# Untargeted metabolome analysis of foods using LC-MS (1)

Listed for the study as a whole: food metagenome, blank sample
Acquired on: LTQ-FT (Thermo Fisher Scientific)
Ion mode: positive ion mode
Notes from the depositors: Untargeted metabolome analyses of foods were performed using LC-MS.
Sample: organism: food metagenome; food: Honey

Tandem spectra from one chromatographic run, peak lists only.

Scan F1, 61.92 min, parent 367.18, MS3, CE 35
strong (>30%): 349.0270
medium (5-30%): 173.0166 222.1609 236.0157 306.9832 319.2128 339.3292
weak (<5%): 147.1835 237.3065 331.2003

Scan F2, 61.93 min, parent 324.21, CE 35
strong (>30%): 268.2386
weak (<5%): 306.2382

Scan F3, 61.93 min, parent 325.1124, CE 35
strong (>30%): 269.2392 270.2528 289.9643 308.2162
medium (5-30%): 229.1997 260.2206 268.2273 272.0869 291.3624
weak (<5%): 145.9903 163.9691 232.8650 258.9594 300.0370

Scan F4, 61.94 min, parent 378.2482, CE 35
strong (>30%): 288.2424 289.1419 360.3571 361.2215
medium (5-30%): 148.9176 159.1256 168.8629 170.9090 216.7766 221.0992 257.8329 307.2970 350.3313 363.3727

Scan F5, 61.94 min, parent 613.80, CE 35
strong (>30%): 208.9933 418.0663 435.2652 443.3249 451.9763 494.0389 551.4930 584.3660 595.7194 596.4703
medium (5-30%): 399.4635 424.2637 577.9131 578.6449

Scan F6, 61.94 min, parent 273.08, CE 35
strong (>30%): 146.9988 152.9704
medium (5-30%): 163.1330 189.0451 237.1015 264.1594
weak (<5%): 154.1231 178.8489 185.0114 213.2460 230.9150 241.1329 244.2398

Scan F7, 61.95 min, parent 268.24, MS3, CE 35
strong (>30%): 212.0693
medium (5-30%): 252.0223

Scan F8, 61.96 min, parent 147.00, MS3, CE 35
strong (>30%): 119.0135

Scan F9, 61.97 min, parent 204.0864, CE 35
strong (>30%): 113.9644 167.8970 186.0049
medium (5-30%): 95.8952 126.0127 137.9532 143.9242 149.9862 155.9817
weak (<5%): 96.8690 126.8979 145.0177 173.8660 183.1767

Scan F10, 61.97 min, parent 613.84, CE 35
strong (>30%): 295.1329 421.2112 447.2458 448.6604 482.5345 521.2027 523.1163 552.9635 557.3044 568.1119 577.2192 588.0045 595.1992 596.6313

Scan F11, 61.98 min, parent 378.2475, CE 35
strong (>30%): 335.2663 360.3962 361.1105
medium (5-30%): 125.1538 135.1184 137.1232 180.2171 207.8565 272.1484 289.2684 291.1725 332.3714 342.6507 343.3623

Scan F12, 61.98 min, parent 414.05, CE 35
strong (>30%): 323.9845 395.2996 396.3640
medium (5-30%): 238.9401 243.2558 251.0541 257.1787 266.8792 269.1588 272.2582 311.2764 313.3430 325.1218 371.0258
